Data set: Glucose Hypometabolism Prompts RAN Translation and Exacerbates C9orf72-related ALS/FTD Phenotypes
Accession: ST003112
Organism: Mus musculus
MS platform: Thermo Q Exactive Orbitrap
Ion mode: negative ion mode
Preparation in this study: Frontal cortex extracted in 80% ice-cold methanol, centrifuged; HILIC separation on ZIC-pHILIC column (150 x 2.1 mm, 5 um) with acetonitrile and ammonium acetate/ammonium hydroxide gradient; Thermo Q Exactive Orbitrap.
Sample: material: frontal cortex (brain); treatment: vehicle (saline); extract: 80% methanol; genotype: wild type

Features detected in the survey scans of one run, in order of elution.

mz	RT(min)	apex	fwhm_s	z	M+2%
467.035	6.95	1.9e4	17	-	-
305.047	6.97	6.2e4	15	-	-
208.028	6.97	5.4e4	12	-	-
175.061	6.97	4.9e4	28	-	-
478.161	6.97	4.0e4	16	-	-
267.186	6.97	3.6e4	15	-	-
425.112	6.97	2.1e4	17	-	-
227.092	6.97	2.0e4	47	-	-
232.046	6.97	1.9e4	56	-	-
330.069	6.99	2.6e5	12	1	-
303.050	6.99	2.1e5	15	-	-
294.993	6.99	9.0e4	19	-	-
180.033	6.99	8.7e4	11	-	-
639.140	6.99	8.6e4	15	1	-
116.928	6.99	8.3e4	39	-	-
300.106	6.99	6.0e4	15	-	-
221.025	6.99	3.1e4	115	-	-
351.970	6.99	2.5e4	6	-	-
507.065	6.99	2.2e4	19	-	-
293.997	6.99	2.2e4	15	-	-
293.070	6.99	2.1e4	17	-	-
185.118	6.99	2.0e4	106	-	-
352.051	6.99	1.9e4	15	-	-
199.097	6.99	1.8e4	142	-	-
268.070	7.01	1.6e5	14	-	-
400.054	7.01	1.1e5	10	-	-
825.216	7.01	8.9e4	10	1	-
847.198	7.01	7.9e4	11	1	-
494.170	7.01	7.8e4	9	-	-
365.050	7.01	6.2e4	17	-	-
445.199	7.01	5.9e4	9	-	-
146.082	7.01	5.8e4	11	-	-
441.090	7.01	3.7e4	20	-	-
219.101	7.01	2.7e4	11	-	-
633.122	7.01	2.2e4	11	-	-
152.046	7.01	2.0e4	106	-	-
309.112	7.03	2.8e5	10	1	-
322.077	7.03	2.6e5	11	1	-
254.080	7.03	2.4e5	9	1	31
392.068	7.03	2.2e5	10	1	-
321.080	7.03	7.6e4	11	-	-
803.234	7.03	7.5e4	9	1	-
508.166	7.03	5.6e4	11	-	-
425.062	7.03	5.2e4	15	-	-
543.140	7.03	3.9e4	12	-	-
573.109	7.03	3.8e4	12	-	-
721.143	7.03	3.0e4	15	-	-
119.030	7.03	2.9e4	16	-	-
399.058	7.03	2.7e4	9	-	-
318.028	7.03	2.6e4	10	-	-
467.086	7.03	2.6e4	20	-	-
325.032	7.03	2.5e4	20	-	-
798.228	7.03	2.5e4	9	-	-
754.264	7.03	2.4e4	6	-	-
776.246	7.03	2.4e4	9	-	-
655.113	7.03	2.2e4	14	-	-
353.967	7.03	2.2e4	10	-	-
201.077	7.03	2.0e4	20	-	-
493.173	7.03	1.8e4	7	-	-
355.964	7.03	1.7e4	6	-	-
409.146	7.05	1.2e5	11	-	-
133.050	7.05	6.1e4	12	-	-
244.100	7.05	3.6e4	11	-	-
330.085	7.05	2.9e4	10	-	-
157.006	7.05	2.8e4	80	-	-
379.056	7.05	2.1e4	9	-	-
459.100	7.05	2.0e4	15	-	-
138.031	7.05	1.9e4	115	-	-
110.976	7.07	2.0e5	14	-	-
579.117	7.07	3.7e4	15	-	-
96.987	7.07	2.0e4	109	-	-
289.055	7.09	3.8e4	4	-	-
158.126	7.09	2.9e4	25	-	-
100.985	7.09	2.4e4	47	-	-
460.205	7.09	2.2e4	6	-	-
234.158	7.09	1.7e4	115	-	-
125.900	7.13	4.7e4	15	-	-
303.002	7.13	4.6e4	9	-	-
272.883	7.13	3.4e4	30	-	-
188.056	7.13	3.3e4	16	-	-
371.058	7.13	2.3e4	21	-	-
221.030	7.15	5.5e4	11	-	-
413.057	7.15	5.0e4	12	-	-
212.090	7.15	3.6e4	13	-	-
201.088	7.15	3.1e4	13	-	-
167.002	7.15	2.8e4	11	-	-
322.114	7.15	2.4e4	6	-	-
190.008	7.15	1.7e4	40	-	-
234.033	7.17	1.2e5	150	-	-
728.152	7.17	4.7e4	12	-	-
226.012	7.20	2.1e5	55	-	-
191.078	7.20	3.7e4	12	-	-
128.040	7.22	3.4e4	74	-	-
321.046	7.22	3.4e4	12	-	-
127.997	7.22	2.1e4	36	-	-
352.088	7.24	1.3e5	10	1	-
334.078	7.24	7.8e4	10	-	-
334.027	7.24	2.4e4	9	-	-
351.104	7.24	2.2e4	9	-	-
349.059	7.24	2.1e4	17	-	-
194.906	7.26	2.2e5	41	-	-
149.045	7.26	1.9e5	19	1	-
242.064	7.26	7.8e4	12	-	-
381.031	7.26	7.7e4	43	-	-
147.066	7.26	4.5e4	13	-	-
195.906	7.26	4.4e4	38	-	-
304.067	7.26	3.8e4	12	-	-
128.040	7.26	3.6e4	43	-	-
235.034	7.26	2.6e4	48	-	-
189.004	7.28	2.3e5	43	-	-
128.074	7.28	2.1e4	44	-	-
110.958	7.28	1.9e4	12	-	-
145.050	7.30	1.5e5	25	-	-
209.066	7.30	9.2e4	21	1	-
144.002	7.30	3.9e4	40	-	-
125.900	7.30	3.6e4	7	-	-
337.015	7.30	3.1e4	25	-	-
100.012	7.30	3.0e4	42	-	-
141.011	7.30	2.7e4	25	-	-
202.026	7.30	2.7e4	94	-	-
113.991	7.30	2.1e4	38	-	-
141.061	7.30	1.9e4	90	-	-
227.015	7.30	1.7e4	44	-	-
181.072	7.33	7.5e4	12	-	-
382.062	7.33	4.8e4	27	-	-
169.062	7.33	4.1e4	21	-	-
121.050	7.33	3.5e4	13	-	-
127.999	7.33	1.8e4	69	-	-
383.046	7.35	2.1e5	35	-	-
148.007	7.35	7.4e4	13	-	-
83.014	7.35	6.0e4	40	-	-
229.000	7.35	3.0e4	45	-	-
216.087	7.35	2.6e4	13	-	-
365.036	7.37	2.7e5	26	1	-
364.052	7.37	1.5e5	23	-	-
251.041	7.37	5.4e4	33	-	-
119.039	7.37	4.0e4	93	-	-
255.012	7.37	3.7e4	26	-	-
283.028	7.37	3.1e4	47	-	-
118.014	7.37	2.8e4	42	-	-
119.001	7.37	2.0e4	16	-	-
158.127	7.37	1.7e4	34	-	-
142.020	7.39	2.1e5	212	-	-
340.034	7.39	1.0e5	13	-	-
175.025	7.39	4.8e4	35	-	-
119.069	7.39	2.4e4	100	-	-
272.039	7.39	2.1e4	21	-	-
166.024	7.39	1.8e4	7	-	-
85.029	7.41	2.0e5	55	-	-
147.946	7.41	6.0e4	51	-	-
250.057	7.41	5.2e4	34	-	-
141.023	7.41	3.4e4	43	-	-
209.989	7.41	3.2e4	43	-	-
139.999	7.41	3.0e4	42	-	-
149.944	7.41	2.9e4	44	-	-
381.078	7.41	2.2e4	22	-	-
181.012	7.41	2.0e4	8	-	-
127.076	7.41	1.9e4	150	-	-
270.946	7.41	1.9e4	34	-	-
145.014	7.44	1.7e5	44	-	-
210.983	7.44	1.4e5	43	1	-
339.983	7.44	4.8e4	13	-	-
125.900	7.44	4.2e4	8	-	-
203.023	7.44	3.7e4	95	-	-
118.023	7.44	3.2e4	58	-	-
167.017	7.44	2.2e4	9	-	-
124.988	7.44	1.9e4	22	-	-
417.960	7.44	1.7e4	9	-	-
220.082	7.46	8.9e4	31	-	-
384.050	7.46	3.0e4	35	-	-
119.030	7.46	3.0e4	10	-	-
387.108	7.46	2.9e4	10	-	-
253.031	7.48	1.3e5	46	-	-
285.085	7.48	6.6e4	14	-	-
280.103	7.48	5.8e4	14	-	-
316.067	7.48	2.5e4	9	-	-
258.056	7.48	2.5e4	9	-	-
128.030	7.48	2.4e4	21	-	-
406.084	7.48	2.3e4	13	-	-
382.045	7.48	2.0e4	10	-	-
278.055	7.48	1.7e4	9	-	-
220.996	7.48	1.7e4	42	-	-
142.051	7.50	2.3e5	18	1	-
302.099	7.50	2.1e5	13	1	-
283.078	7.50	6.5e4	13	-	-
228.009	7.50	6.5e4	58	-	-
173.045	7.50	4.8e4	25	-	-
112.012	7.50	3.8e4	40	-	-
100.040	7.50	3.5e4	42	-	-
172.025	7.50	2.4e4	58	-	-
324.081	7.50	2.3e4	13	-	-
272.944	7.50	2.1e4	37	-	-
372.093	7.50	1.8e4	10	-	-
274.981	7.52	1.6e5	12	-	-
163.061	7.52	8.8e4	14	-	-
82.954	7.52	8.7e4	12	-	-
256.059	7.52	5.7e4	27	-	-
137.986	7.52	5.5e4	100	-	-
369.133	7.52	5.5e4	12	-	-
276.978	7.52	4.7e4	13	-	-
125.900	7.52	4.1e4	5	-	-
163.040	7.52	3.6e4	22	-	-
256.970	7.52	3.2e4	12	-	-
84.951	7.52	3.1e4	12	-	-
391.129	7.52	2.9e4	10	-	-
292.031	7.52	2.7e4	43	-	-
320.062	7.52	2.4e4	47	-	-
193.024	7.52	2.2e4	39	-	-
285.094	7.52	1.9e4	9	-	-
148.049	7.52	1.8e4	8	-	-
313.004	7.52	1.8e4	22	-	-
134.865	7.52	1.8e4	20	-	-
373.077	7.54	2.7e5	10	1	-
230.047	7.54	2.2e5	14	1	-
322.060	7.54	1.9e5	12	1	-
355.067	7.54	1.2e5	12	1	-
222.098	7.54	1.2e5	17	-	-
322.009	7.54	9.5e4	12	-	-
192.023	7.54	8.0e4	53	-	-
319.076	7.54	5.7e4	10	-	-
339.086	7.54	5.7e4	12	-	-
215.994	7.54	4.5e4	29	-	-
401.057	7.54	3.2e4	30	-	-
188.036	7.54	3.1e4	13	-	-
141.012	7.54	3.1e4	27	-	-
199.038	7.54	2.6e4	10	-	-
244.031	7.54	2.5e4	13	-	-
367.088	7.54	2.0e4	16	-	-
196.028	7.56	8.0e4	13	-	-
156.005	7.56	5.3e4	94	-	-
312.050	7.56	3.3e4	14	-	-
258.075	7.56	2.1e4	12	-	-
355.016	7.56	1.9e4	10	-	-
312.112	7.56	1.8e4	6	-	-
132.868	7.59	3.4e4	27	-	-
193.072	7.59	2.6e4	17	-	-
344.111	7.61	3.9e4	10	-	-
350.109	7.61	3.3e4	16	-	-
276.931	7.61	2.6e4	48	-	-
199.072	7.61	2.0e4	14	-	-
165.077	7.63	3.3e4	16	-	-
328.964	7.63	2.7e4	36	-	-
148.033	7.65	3.5e4	44	-	-
352.088	7.67	1.5e5	11	1	-
125.900	7.67	5.7e4	14	-	-
165.040	7.67	2.5e4	36	-	-
170.997	7.70	1.4e5	72	-	-
235.953	7.70	7.1e4	23	-	-
210.931	7.70	4.4e4	27	-	-
141.011	7.70	3.0e4	18	-	-
161.009	7.72	6.3e4	43	-	-
139.007	7.72	3.2e4	70	-	-
334.027	7.72	2.7e4	8	-	-
124.007	7.72	2.4e4	151	-	-
313.931	7.72	1.8e4	17	-	-
115.051	7.72	1.7e4	124	-	-
208.934	7.74	1.2e5	18	-	-
209.030	7.74	1.1e5	31	-	-
170.833	7.74	4.7e4	9	-	-
372.970	7.74	4.5e4	65	-	-
390.981	7.74	3.9e4	36	-	-
340.924	7.74	3.8e4	39	-	-
172.830	7.74	2.8e4	7	-	-
168.836	7.74	2.6e4	12	-	-
127.897	7.74	2.3e4	42	-	-
233.978	7.74	2.1e4	27	-	-
202.011	7.74	2.0e4	14	-	-
119.069	7.74	1.9e4	13	-	-
250.986	7.74	1.9e4	30	-	-
184.061	7.76	3.2e4	155	-	-
328.984	7.76	2.5e4	30	-	-
258.921	7.76	2.4e4	44	-	-
125.047	7.76	2.2e4	147	-	-
263.111	7.76	2.1e4	8	-	-
286.911	7.76	2.0e4	18	-	-
170.082	7.76	2.0e4	67	-	-
116.972	7.78	4.9e4	57	-	-
336.898	7.78	3.4e4	17	-	-
292.946	7.78	2.9e4	8	-	-
254.961	7.78	2.9e4	12	-	-
163.025	7.78	2.6e4	13	-	-
283.068	7.78	2.4e4	5	-	-
143.991	7.78	2.2e4	39	-	-
418.901	7.78	2.0e4	17	-	-
328.045	7.78	2.0e4	8	-	-
274.112	7.78	1.7e4	6	-	-
214.833	7.78	1.7e4	10	-	-
366.963	7.80	1.1e5	24	-	-
289.037	7.80	6.1e4	6	-	-
217.083	7.80	5.8e4	9	-	-
345.015	7.80	3.0e4	22	-	-
187.072	7.80	2.2e4	9	-	-
146.082	7.83	7.2e4	9	-	-
352.104	7.83	4.9e4	44	-	-
125.900	7.83	4.6e4	5	-	-
463.012	7.83	3.5e4	10	-	-
365.966	7.83	2.7e4	5	-	-
187.108	7.85	1.5e5	6	-	-
128.071	7.85	9.8e4	9	-	-
233.078	7.85	8.8e4	11	-	-
179.955	7.85	4.1e4	8	-	-
264.044	7.85	3.9e4	9	-	-
122.025	7.87	1.6e5	93	-	-
269.979	7.87	1.5e5	21	-	-
310.114	7.87	8.7e4	10	-	-
218.006	7.87	7.1e4	32	-	-
222.011	7.87	7.0e4	9	-	-
186.111	7.87	5.3e4	12	-	-
263.012	7.87	4.9e4	40	-	-
89.014	7.89	2.3e5	12	-	-
192.998	7.89	1.5e5	15	-	-
290.983	7.89	1.1e5	15	-	-
277.024	7.89	9.1e4	6	-	-
177.957	7.89	8.2e4	11	-	-
127.004	7.89	7.8e4	114	-	-
381.009	7.89	7.2e4	18	-	-
300.112	7.89	5.9e4	14	-	-
293.033	7.91	1.9e5	8	-	-
247.013	7.91	1.8e5	17	-	-
211.008	7.91	1.3e5	9	-	-
289.985	7.91	1.1e5	20	-	-
181.009	7.91	7.6e4	10	-	-
135.027	7.91	7.3e4	10	-	-
272.972	7.91	3.9e4	21	-	-
385.025	7.91	3.8e4	13	-	-
125.001	7.93	2.9e5	8	-	-
185.012	7.93	1.6e5	14	-	-
298.989	7.93	1.1e5	9	-	-
290.990	7.93	6.8e4	9	-	-
217.011	7.93	4.2e4	15	-	-
367.014	7.93	3.4e4	18	-	-
71.014	7.95	2.6e5	22	-	-
187.054	7.95	1.8e5	11	-	-
925.707	7.95	1.2e5	14	-	-
231.036	7.95	9.9e4	10	-	-
204.087	7.95	3.3e4	8	-	-
262.989	7.97	1.8e5	20	-	-
114.024	7.97	1.7e5	15	-	-
126.998	7.97	1.4e5	15	-	-
133.031	7.97	1.0e5	16	-	-
187.108	7.99	1.3e5	5	-	-
271.974	7.99	7.8e4	16	-	-
246.981	7.99	7.6e4	53	-	-
200.056	7.99	2.5e4	11	-	-
305.023	8.01	8.1e4	62	-	-
127.015	8.03	1.7e5	582	-	-
198.075	8.03	1.5e5	6	-	-
121.039	8.03	5.4e4	44	-	-
155.071	8.03	5.3e4	5	-	-
112.999	8.05	2.5e5	292	-	-
194.906	8.05	8.6e4	32	-	-
348.953	8.05	6.6e4	22	-	-
116.074	8.05	6.3e4	10	-	-
365.966	8.05	2.0e4	6	-	-
223.020	8.07	1.6e5	42	-	-
217.035	8.07	1.3e5	11	-	-
125.900	8.07	6.8e4	9	-	-
289.037	8.07	5.7e4	6	-	-
352.104	8.07	5.1e4	16	-	-
340.923	8.07	4.4e4	5	-	-
251.041	8.07	2.2e4	12	-	-
89.140	8.09	2.0e5	6	-	-
89.035	8.09	1.7e5	18	-	-
208.934	8.09	1.7e5	18	-	-
232.924	8.09	8.9e4	12	-	-
256.095	8.09	7.8e4	11	-	-
290.037	8.09	5.2e4	6	-	-
152.035	8.09	5.1e4	16	-	-
185.082	8.09	4.9e4	18	-	-
372.116	8.09	4.7e4	9	-	-
228.009	8.11	4.6e4	27	-	-
182.058	8.11	3.8e4	7	-	-
219.014	8.11	1.8e4	10	-	-
364.087	8.13	1.1e5	15	1	-
144.066	8.13	9.5e4	198	-	-
383.046	8.13	7.9e4	31	-	-
154.051	8.13	3.8e4	7	-	-
92.032	8.13	3.6e4	15	-	-
242.966	8.13	3.1e4	17	-	-
336.898	8.13	3.1e4	16	-	-
276.932	8.13	2.9e4	18	-	-
196.059	8.16	1.3e5	11	-	-
210.931	8.16	6.7e4	15	-	-
256.059	8.16	6.1e4	9	-	-
171.139	8.16	4.1e4	37	-	-
94.030	8.16	3.9e4	126	-	-
284.268	8.16	2.6e4	9	-	-
191.039	8.16	2.4e4	7	-	-
235.039	8.18	9.5e4	9	-	-
174.954	8.18	6.6e4	17	-	-
446.090	8.18	6.2e4	10	-	-
101.061	8.18	3.7e4	15	-	-
112.015	8.18	3.6e4	10	-	-
139.999	8.18	3.0e4	5	-	-
686.141	8.20	1.1e5	13	-	-
174.992	8.20	1.0e5	85	-	-
119.025	8.20	4.5e4	9	-	-
89.044	8.20	3.8e4	5	-	-
299.086	8.20	3.4e4	9	-	-
258.921	8.20	3.0e4	16	-	-
